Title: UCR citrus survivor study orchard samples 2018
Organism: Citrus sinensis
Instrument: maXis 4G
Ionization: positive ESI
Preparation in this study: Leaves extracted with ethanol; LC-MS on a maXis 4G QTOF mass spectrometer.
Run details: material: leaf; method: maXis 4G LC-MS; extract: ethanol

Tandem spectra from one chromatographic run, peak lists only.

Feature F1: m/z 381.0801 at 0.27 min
381.081:100 379.061:1 363.260:1 362.253:2 337.067:1 241.155:1 232.044:1 223.044:1 221.132:4 220.107:1 217.022:2 204.074:1 203.055:5 201.013:1 187.146:1 176.069:6 169.107:1 161.029:1 160.098:1 158.062:1 151.096:1 150.059:1 144.099:1 143.021:2 121.065:1 117.075:1 116.071:24 105.031:2

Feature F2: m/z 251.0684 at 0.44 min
251.069:100 241.138:3 235.104:3 229.089:4 222.038:3 220.040:3 216.050:3 204.032:7 202.030:3 200.081:4 195.068:7 186.076:3 170.030:3 169.076:3 168.065:5 165.023:3 145.025:6 140.980:3 136.062:7 130.050:3 129.049:2 121.059:3 119.017:2 112.022:3 109.100:3 99.041:4 95.053:3 85.065:3

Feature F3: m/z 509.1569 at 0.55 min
299.090:11 289.090:34 287.081:5 282.079:17 281.079:100 275.111:4 270.085:4 269.107:5 269.081:5 268.105:35 267.101:6 266.090:7 265.084:11 252.069:5 251.069:49 245.116:5 229.088:9 177.055:13 145.027:6 137.061:5 136.062:48

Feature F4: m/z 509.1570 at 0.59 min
299.091:23 290.088:4 289.090:25 282.082:20 281.078:100 275.112:5 269.078:6 268.104:14 267.098:5 265.086:9 261.104:4 252.069:9 251.067:39 245.120:9 229.086:5 177.056:18 145.027:6 136.063:18 85.029:6

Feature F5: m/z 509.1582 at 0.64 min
300.090:6 299.089:26 289.089:11 283.089:5 282.081:18 281.079:100 275.112:4 269.079:10 267.099:4 265.082:10 259.097:4 252.073:9 251.069:61 229.088:5 177.055:25 120.081:4

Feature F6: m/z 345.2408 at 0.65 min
345.243:55 328.118:28 327.158:35 327.113:16 327.051:14 282.004:14 261.183:17 259.097:16 243.173:86 230.993:15 230.094:15 229.084:22 211.043:14 203.180:34 182.056:17 165.056:19 163.150:19 147.115:19 138.048:18 125.056:77 125.012:17 116.072:83 107.084:23 104.070:21 91.056:20 86.096:19 81.069:17 81.031:100

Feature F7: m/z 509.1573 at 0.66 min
300.089:5 299.089:25 289.091:7 282.082:20 281.079:100 275.112:4 269.081:14 267.097:4 265.155:7 265.084:9 252.073:5 251.067:43 229.086:12 177.054:20 166.088:5

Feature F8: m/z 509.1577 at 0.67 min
299.089:10 289.087:12 282.083:20 281.080:100 275.107:5 269.076:10 265.081:7 259.097:4 252.073:5 251.067:42 245.120:4 229.088:9 185.043:4 177.055:19 166.087:5

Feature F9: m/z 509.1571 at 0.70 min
300.092:5 299.089:17 282.082:12 281.080:100 269.079:5 265.152:4 265.084:6 251.069:39 229.088:11 177.055:11 145.028:6

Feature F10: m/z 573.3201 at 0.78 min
397.082:5 349.142:58 346.242:28 345.242:100 338.059:5 337.054:32 328.159:6 327.162:19 319.038:6 271.098:8 261.186:7 261.057:29 260.047:15 259.096:10 259.043:50 258.093:5 243.174:31 231.094:6 229.083:17 204.182:5 201.057:5 188.072:8 183.101:6 166.089:10 146.058:5 125.057:20 120.080:9 81.030:11

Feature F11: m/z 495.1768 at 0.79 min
328.162:7 327.157:18 289.087:7 285.108:7 271.095:7 268.099:9 267.100:30 267.042:8 266.087:31 265.086:100 261.062:8 259.042:32 252.068:4 251.072:31 239.070:6 229.085:13 205.096:7 188.069:12 177.056:7 166.087:23 150.096:5 145.028:4 121.080:6 120.079:15

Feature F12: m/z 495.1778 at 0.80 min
328.165:9 327.160:28 311.099:5 289.088:14 285.107:9 269.081:8 268.099:9 267.100:40 267.041:12 266.089:27 265.156:15 265.084:100 261.060:9 259.098:7 259.043:32 252.071:8 251.066:38 243.102:6 243.062:7 239.071:6 229.081:10 205.095:10 199.061:5 177.054:13 167.086:5 166.088:29 120.082:15 105.031:9

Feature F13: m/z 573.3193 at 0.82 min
349.141:44 346.242:18 345.240:100 338.059:15 337.052:45 328.168:12 327.156:35 290.099:7 265.078:7 261.059:24 260.050:9 259.093:18 259.042:38 245.121:9 244.176:10 243.173:52 239.074:9 229.085:14 228.100:6 201.008:7 191.114:7 188.071:7 183.100:16 177.060:9 160.077:6 125.057:20 118.063:6 81.030:17

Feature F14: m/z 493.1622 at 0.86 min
491.177:5 334.043:6 290.086:5 289.094:10 285.115:5 284.089:4 269.081:5 268.094:7 268.047:4 267.099:48 267.044:5 266.085:12 265.152:9 265.083:100 261.058:4 259.047:8 252.069:6 251.068:29 246.124:9 245.117:23 233.151:4 230.088:8 229.085:27 179.070:4 177.055:9 147.043:5 146.058:4 105.027:5

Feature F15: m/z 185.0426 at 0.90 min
185.043:100 183.053:17 182.053:15 174.072:19 170.189:13 170.043:32 169.066:13 169.039:18 168.051:13 167.075:10 161.035:12 160.993:18 157.040:12 155.085:15 152.040:18 145.927:9 141.959:8 141.065:12 140.089:8 140.016:17 139.113:10 130.080:10 128.105:11 123.110:7 118.060:16 117.985:9 116.972:8 109.032:23

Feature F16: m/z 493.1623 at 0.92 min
380.107:5 311.112:5 303.110:7 269.078:11 267.099:38 266.089:21 265.158:16 265.084:100 260.107:6 255.205:5 251.068:32 246.124:5 245.116:25 235.142:8 231.089:8 229.087:23 225.110:6 205.096:5 189.053:5 188.076:8 187.027:5 177.054:6 171.078:5 153.057:5 150.093:9 147.043:5 105.032:9 85.028:9

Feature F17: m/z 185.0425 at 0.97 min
185.042:100 182.053:11 181.010:13 179.044:11 167.029:12 161.035:44 159.961:11 154.060:14 152.025:18 144.066:10 143.966:22 142.960:19 142.048:9 141.958:22 132.040:10 131.048:11 130.035:5 127.078:11 125.961:6 118.042:11 116.981:9 113.964:9

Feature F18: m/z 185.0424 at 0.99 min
185.045:63 174.988:22 173.225:29 170.041:100 167.117:30 165.980:24 164.950:21 157.079:21 152.029:25 148.048:20 146.060:20 143.955:32 142.957:20 140.014:30 138.054:45 131.975:21 131.053:20 130.982:20 129.069:21 118.068:20 116.070:43 111.009:22 101.021:28 100.932:21 98.963:22 97.968:26 97.026:22 92.949:24

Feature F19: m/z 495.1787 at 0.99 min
339.068:4 337.058:6 289.088:7 285.110:5 269.075:10 268.106:5 267.097:30 266.087:16 265.154:5 265.085:100 261.064:6 259.082:5 252.072:11 251.067:40 229.087:11 177.054:5 116.072:5 105.036:4

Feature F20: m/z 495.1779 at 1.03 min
337.056:10 289.092:9 269.096:4 269.082:4 268.101:7 267.099:41 266.089:14 265.156:15 265.084:100 261.058:5 259.091:4 252.070:5 251.072:30 250.092:5 229.081:9 177.056:7 145.023:4 105.032:7

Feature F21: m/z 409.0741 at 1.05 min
409.077:100 407.151:71 343.107:18 325.001:16 309.066:17 299.096:18 279.036:17 267.050:21 243.066:23 233.026:58 229.089:41 199.038:29 185.041:34 181.051:18 177.055:27 172.981:16 168.098:20 163.047:16 162.051:36 160.078:19 150.093:21 146.037:16 145.047:22 145.026:76 138.938:16 117.037:16 111.054:16 83.046:16

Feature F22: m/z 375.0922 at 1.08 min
375.091:15 373.155:6 373.115:15 289.054:7 193.048:5 163.039:41 151.042:5 147.046:8 145.049:5 145.025:6 127.039:100 116.070:7

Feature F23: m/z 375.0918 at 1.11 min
375.090:14 373.111:9 289.054:6 163.039:31 147.045:8 145.029:4 128.041:5 127.039:100

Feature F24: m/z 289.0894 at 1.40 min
289.089:100 285.016:5 273.131:11 272.129:21 266.997:8 260.131:7 251.070:8 248.991:9 244.134:18 243.051:5 236.092:17 231.120:5 231.066:5 230.118:73 229.087:30 216.102:7 211.089:5 203.086:5 202.088:36 200.070:11 190.087:7 172.074:20 171.114:5 166.083:5 144.080:10 143.119:5 128.069:12 86.098:6

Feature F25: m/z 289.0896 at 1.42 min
289.089:100 273.125:8 272.127:15 270.043:5 260.129:5 251.068:9 248.995:6 245.140:5 244.134:9 243.103:4 243.043:9 236.093:12 232.095:5 231.124:7 231.062:4 230.119:45 229.087:21 216.102:8 203.085:7 202.089:36 200.106:5 200.071:16 199.054:4 190.085:6 188.074:5 172.076:13 144.081:15 134.061:6

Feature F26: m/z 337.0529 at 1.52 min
337.055:100 335.127:6 319.040:2 304.042:2 291.133:4 289.116:2 265.186:2 235.064:2 219.151:3 207.065:2 188.068:6 177.073:7 176.070:41 174.146:7 173.136:3 172.133:3 160.079:2 156.139:11 147.045:6 146.058:2 145.028:3 144.100:3 129.094:2 127.040:3 122.059:2 120.079:4 118.063:4 81.069:2

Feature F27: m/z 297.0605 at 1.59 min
295.164:21 278.102:22 263.074:13 255.063:6 250.093:8 245.068:32 242.149:9 232.112:6 189.075:9 179.076:6 175.039:24 172.063:11 164.129:6 163.074:7 161.021:6 147.115:6 147.043:12 145.048:9 133.049:7 129.100:6 129.069:9 124.075:6 123.040:6 122.057:6 120.079:19 106.037:9 105.033:100 99.043:6

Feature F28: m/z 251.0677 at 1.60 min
251.068:100 232.059:12 213.061:8 208.132:9 207.063:10 206.081:14 199.147:11 194.120:11 193.081:9 191.073:24 186.020:8 179.094:10 177.163:10 162.056:8 159.116:9 149.063:20 147.110:9 134.046:12 131.088:9 130.065:14 127.038:13 125.005:10 123.080:9 120.080:14 109.029:10 105.030:23 104.032:11 85.029:8

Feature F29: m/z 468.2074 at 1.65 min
466.172:54 422.172:15 364.162:100 346.151:19 328.139:100 308.112:14 306.133:36 262.127:18 244.095:17 243.101:17 240.087:15 235.077:14 234.077:22 229.085:40 222.113:19 220.123:16 218.114:16 203.113:17 202.110:75 202.086:17 184.096:28 183.145:17 177.056:17 172.100:14 160.095:14 142.089:14 128.073:23 126.089:14

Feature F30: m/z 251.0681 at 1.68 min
251.068:43 235.158:8 235.090:5 234.076:9 233.085:5 209.126:4 207.084:5 206.081:76 195.071:5 188.068:20 177.133:5 173.008:4 170.992:5 166.087:11 162.039:4 159.084:6 146.057:9 135.048:7 134.049:13 120.080:100 118.066:4 107.047:10 105.032:14 104.033:12 91.054:11 84.044:5 82.065:5 79.053:4

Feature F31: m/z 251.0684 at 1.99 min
251.069:100 249.155:10 245.135:9 232.034:11 225.075:9 214.041:11 212.171:16 196.024:16 194.011:9 190.081:9 167.104:12 166.084:9 149.057:9 147.117:17 145.099:22 142.080:12 138.105:12 129.088:10 129.069:9 127.048:14 127.038:13 120.082:18 118.067:11 117.069:11 110.030:12 98.099:11 85.028:29 81.035:9

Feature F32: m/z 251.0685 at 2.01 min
251.070:100 244.115:7 206.126:8 203.151:8 195.062:15 194.069:7 193.072:8 187.038:7 177.093:7 177.007:7 171.073:7 169.067:7 163.087:8 162.031:8 151.908:7 148.111:7 146.062:9 138.055:7 132.026:9 128.042:15 127.036:8 123.113:8 121.100:9 120.060:8 116.048:7 115.040:7 98.975:7 86.029:18

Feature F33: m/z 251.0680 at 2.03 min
251.067:100 239.060:7 236.125:9 234.101:9 234.052:7 233.026:6 215.176:7 211.186:8 209.115:8 205.050:10 204.797:8 204.068:7 193.086:10 183.068:7 169.076:7 163.040:7 153.075:7 150.095:8 146.101:7 145.049:7 128.046:8 127.043:13 106.021:11 105.064:7 101.061:7 97.967:8 86.033:7 81.032:7

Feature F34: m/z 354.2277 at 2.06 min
354.230:53 352.192:7 352.101:4 337.110:7 336.126:8 334.093:6 319.070:6 261.066:5 248.093:8 237.072:4 220.096:5 201.056:10 191.142:5 183.062:4 158.059:4 157.120:5 152.071:6 149.033:4 137.060:5 130.086:100 128.069:4

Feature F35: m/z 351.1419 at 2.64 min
351.146:100 349.278:4 349.143:20 333.059:4 305.137:6 299.089:7 271.061:15 269.120:4 266.147:7 265.147:4 249.155:5 248.136:11 247.132:87 246.120:5 226.990:4 221.105:4 207.064:7 177.168:7 177.051:6 172.088:4 167.074:7 163.149:4 147.113:4 133.087:5 127.000:46 123.057:7 119.084:7 112.993:6

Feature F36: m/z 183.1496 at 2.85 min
183.152:59 179.053:7 177.980:5 164.103:5 159.968:13 159.038:5 158.058:6 157.140:5 156.139:100 156.087:4 154.108:10 141.956:5 140.075:5 135.118:5 109.032:5 100.076:5 93.069:5 91.058:4 85.064:6

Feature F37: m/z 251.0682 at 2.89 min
251.069:100 245.108:3 238.082:3 235.172:3 233.173:5 233.111:4 232.173:7 219.074:4 209.153:3 199.075:4 195.092:4 194.970:4 191.145:3 182.119:10 181.778:4 173.128:5 168.096:4 148.050:3 141.097:3 137.116:4 136.111:9 110.976:4 107.051:3 105.071:4 103.060:4 95.087:4 93.070:3 81.069:10

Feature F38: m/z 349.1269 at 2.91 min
349.128:100 347.079:9 340.113:3 339.122:6 332.054:4 331.179:3 329.142:4 274.028:3 263.123:4 247.191:4 246.114:5 245.116:30 233.087:3 207.065:9 205.091:3 191.081:3 189.056:3 182.082:8 179.038:3 178.057:3 147.043:4 145.104:5 136.076:5 128.002:4 127.043:3 126.999:8 122.066:3 98.983:3

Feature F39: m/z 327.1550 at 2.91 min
327.159:100 302.062:3 297.113:15 287.041:5 286.034:4 285.111:18 272.103:5 271.097:26 259.096:5 259.047:5 255.066:6 253.086:5 241.143:8 241.049:10 240.075:3 239.071:21 229.045:6 227.074:6 223.137:5 211.077:4 205.127:6 197.157:4 183.081:8 155.087:4 149.060:22 121.102:7 93.069:3 83.048:4

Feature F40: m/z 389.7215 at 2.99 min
389.722:100 381.203:8 376.227:17 375.722:33 355.710:4 355.212:6 354.710:4 354.200:28 351.211:11 349.142:7 341.206:7 340.705:18 340.205:29 307.078:27 267.086:9 254.163:6 249.076:10 237.132:6 212.137:5 199.180:5 195.112:4 171.113:6 159.090:7 130.066:9 127.038:4 109.100:4 105.033:15 86.096:17

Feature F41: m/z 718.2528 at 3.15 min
388.148:16 387.145:89 369.130:10 355.115:16 301.076:9 273.152:10 271.126:9 263.092:15 229.086:22 223.044:9 209.081:100 207.066:44 191.072:57 181.086:11 179.070:11 177.055:52 175.036:9 167.069:15 163.075:24 161.060:9 153.056:9 152.042:14 151.038:61 149.058:11 147.045:15 145.031:11 137.059:34 127.039:13

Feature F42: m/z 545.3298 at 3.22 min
545.330:100 543.316:14 367.285:3 365.267:11 302.075:6 301.071:65 286.047:16 258.053:6 203.052:5 177.055:3

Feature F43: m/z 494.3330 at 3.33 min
494.333:100 333.283:7 332.279:39 314.271:10 297.263:4 296.258:10 278.248:8 267.100:8 265.083:13 260.238:5 251.069:5 178.059:32 177.056:88 149.059:5 146.032:6 145.029:34 85.027:4

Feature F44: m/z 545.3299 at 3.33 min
545.330:72 543.315:37 302.073:11 301.071:100 286.047:24 258.051:7 217.160:6

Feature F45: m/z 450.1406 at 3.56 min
450.142:54 289.090:18 288.087:100 273.064:23 230.043:5

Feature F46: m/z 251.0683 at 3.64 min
251.067:100 234.151:5 233.115:15 232.192:9 204.069:7 183.035:5 179.143:5 178.112:5 173.128:6 168.064:7 167.106:7 166.049:6 164.154:6 155.109:10 147.023:5 145.099:6 123.112:5 113.061:4 107.047:7 99.045:6 95.086:4

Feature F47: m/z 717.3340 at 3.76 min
717.335:100 715.378:8 715.323:13 715.226:6 714.406:7 690.352:7 689.334:17 629.288:7 451.273:6 397.054:9 385.186:7 331.085:6 301.114:6 299.125:7 288.130:12 275.118:8 230.099:6 212.139:13 207.065:22 195.077:7 177.053:8 174.053:23 162.058:6 147.121:6 147.042:11 146.059:6 133.101:6 119.088:11

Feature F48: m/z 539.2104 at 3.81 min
539.213:100 537.234:12 537.204:10 477.289:14 454.175:34 453.176:64 417.259:7 405.115:10 393.149:12 299.092:8 293.214:31 291.191:7 289.094:7 288.087:20 281.082:41 275.202:28 267.065:11 257.193:7 231.053:10 173.134:10 163.114:11 149.095:12 147.118:8 137.097:9 127.038:10 121.100:9 107.085:10 93.068:7

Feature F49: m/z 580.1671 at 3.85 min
580.166:49 350.149:5 349.142:27 333.116:20 332.112:100 318.085:4 317.090:11 316.083:7 302.063:9 300.082:7 299.079:21 271.086:8 271.060:8 269.130:8 243.098:5 207.059:5 133.100:5

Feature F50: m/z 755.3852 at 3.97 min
507.330:10 491.334:4 490.324:10 489.322:28 443.316:5 337.238:5 207.066:9 166.095:10 165.091:100 137.099:5

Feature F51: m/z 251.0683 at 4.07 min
251.067:100 249.069:14 234.149:14 234.085:7 233.103:8 232.204:8 232.139:7 195.067:8 181.050:6 176.071:6 163.111:7 159.043:8 157.100:9 153.049:8 148.076:12 144.058:8 137.098:8 121.102:8 91.043:9 88.014:9
